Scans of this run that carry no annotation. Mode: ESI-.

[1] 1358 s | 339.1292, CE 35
160.9049 (8), 207.0589 (100), 208.1267 (40)

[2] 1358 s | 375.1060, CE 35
339.2057 (100)

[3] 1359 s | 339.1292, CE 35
100.9936 (7), 112.9449 (19), 118.9862 (8), 142.9504 (8), 148.9861 (5), 161.0083 (13), 163.0197 (5), 179.0144 (59), 207.0256 (74), 208.0532 (100), 209.1254 (82), 295.0531 (6), 297.0506 (11), 323.1797 (5)

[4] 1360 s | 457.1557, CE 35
156.8659 (7), 256.9102 (35), 288.1685 (13), 295.3454 (11), 301.2534 (12), 305.8995 (39), 312.8565 (29), 340.1046 (15), 381.0360 (18), 383.8688 (37), 397.0651 (7), 403.1526 (12), 411.0004 (69), 413.1959 (100), 421.3123 (27), 438.8295 (28)

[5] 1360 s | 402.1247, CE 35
137.0776 (12), 204.0717 (17), 271.0860 (20), 272.9318 (24), 283.1752 (25), 288.1878 (8), 314.2609 (11), 317.8369 (9), 353.1065 (12), 354.1540 (15), 356.1317 (100), 358.2054 (45), 372.0526 (38), 381.9574 (26), 383.2321 (9), 384.0165 (76)

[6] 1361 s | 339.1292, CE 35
160.9875 (7), 207.0699 (100), 208.0426 (58)

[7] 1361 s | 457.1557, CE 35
271.9030 (19), 332.8766 (37), 338.0546 (11), 340.1221 (52), 363.1875 (18), 369.0446 (39), 375.2905 (19), 379.1890 (35), 396.9308 (26), 399.2003 (79), 413.2518 (100), 415.0401 (74), 421.3725 (49), 423.3092 (40), 429.2603 (19), 441.5097 (33)

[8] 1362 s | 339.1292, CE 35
161.0498 (9), 207.0583 (100)

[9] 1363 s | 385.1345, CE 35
339.2348 (12), 340.1815 (100)

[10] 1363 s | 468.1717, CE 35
223.1900 (4), 339.3308 (100), 392.1898 (9), 424.0039 (17)

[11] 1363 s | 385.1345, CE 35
339.2888 (6), 340.4173 (25), 341.2399 (100)

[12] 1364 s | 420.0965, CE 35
333.0671 (100)

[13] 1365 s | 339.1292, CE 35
161.0581 (7), 207.0069 (100)

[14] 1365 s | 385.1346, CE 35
339.1793 (7), 340.1871 (100)

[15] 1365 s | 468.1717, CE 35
216.7750 (10), 292.9397 (7), 334.3593 (8), 338.0085 (8), 339.1331 (100), 383.2032 (10), 386.9080 (12), 422.1830 (13), 424.0653 (25)

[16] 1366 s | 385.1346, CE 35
339.2156 (5), 340.3899 (22), 341.1530 (100)

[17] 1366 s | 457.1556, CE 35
179.0759 (22), 258.9746 (16), 272.1570 (18), 297.3035 (19), 300.9961 (23), 312.1411 (8), 328.1985 (37), 375.2228 (30), 377.0010 (17), 383.3284 (28), 397.2260 (9), 412.9737 (100), 415.1310 (20), 428.3705 (26), 441.3765 (22)

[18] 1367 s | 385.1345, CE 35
339.1471 (100)

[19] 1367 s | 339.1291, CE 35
160.9637 (6), 207.0717 (100)

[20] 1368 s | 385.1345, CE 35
339.3123 (11), 340.1711 (100)

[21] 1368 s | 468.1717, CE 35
339.1178 (100), 350.1921 (5), 371.3061 (5), 383.1007 (5), 384.2408 (12), 393.9983 (10), 411.4294 (4), 420.8982 (5), 422.0841 (10), 424.1337 (12), 437.0070 (9)

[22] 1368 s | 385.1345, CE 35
340.3925 (20), 341.1635 (100)

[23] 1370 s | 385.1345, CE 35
339.1550 (100)

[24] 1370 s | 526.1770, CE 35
335.2266 (4), 340.0098 (5), 359.0331 (17), 364.3280 (10), 382.3450 (9), 392.1506 (4), 394.1159 (66), 395.0865 (11), 409.2070 (5), 430.0995 (5), 480.2789 (9), 482.2000 (100), 508.0948 (5)

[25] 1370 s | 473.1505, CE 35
171.1208 (9), 173.1520 (6), 288.1060 (6), 305.9910 (36), 310.9808 (25), 326.7809 (5), 341.8904 (29), 373.8082 (14), 380.8885 (18), 383.3212 (66), 387.2029 (21), 388.7941 (14), 401.2181 (17), 427.2252 (52), 428.1618 (8), 429.4670 (27), 437.2777 (4), 453.1081 (59), 454.0215 (25), 455.2177 (100)

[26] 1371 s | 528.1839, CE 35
364.2680 (14), 394.2095 (5), 408.1739 (100), 510.2352 (7)

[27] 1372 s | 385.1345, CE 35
339.1435 (100)

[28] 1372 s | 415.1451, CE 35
339.2310 (5), 369.2622 (100)

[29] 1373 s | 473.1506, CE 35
155.1302 (4), 166.8801 (11), 258.7955 (4), 303.3329 (15), 344.1128 (6), 358.3767 (8), 359.2647 (14), 361.0909 (5), 382.9524 (18), 387.0650 (6), 388.3701 (58), 389.2964 (22), 418.2654 (22), 425.1130 (15), 427.1859 (56), 428.7704 (5), 453.2494 (79), 455.2766 (100)

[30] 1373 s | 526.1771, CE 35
185.8116 (9), 346.1596 (10), 350.3464 (17), 359.2356 (5), 364.6876 (13), 394.0822 (100), 394.9567 (18), 410.2896 (5), 422.2226 (5), 442.1703 (5), 451.1451 (6), 482.0815 (96), 483.0566 (6)

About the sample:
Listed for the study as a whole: Petroselinum crispum, blank sample
Acquired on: LTQ-FT (Thermo Fisher Scientific)
Sample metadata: organism: Petroselinum crispum; tissue: root; cultivar: Paramount
Dataset: LC-MS analysis of parsley
Accession: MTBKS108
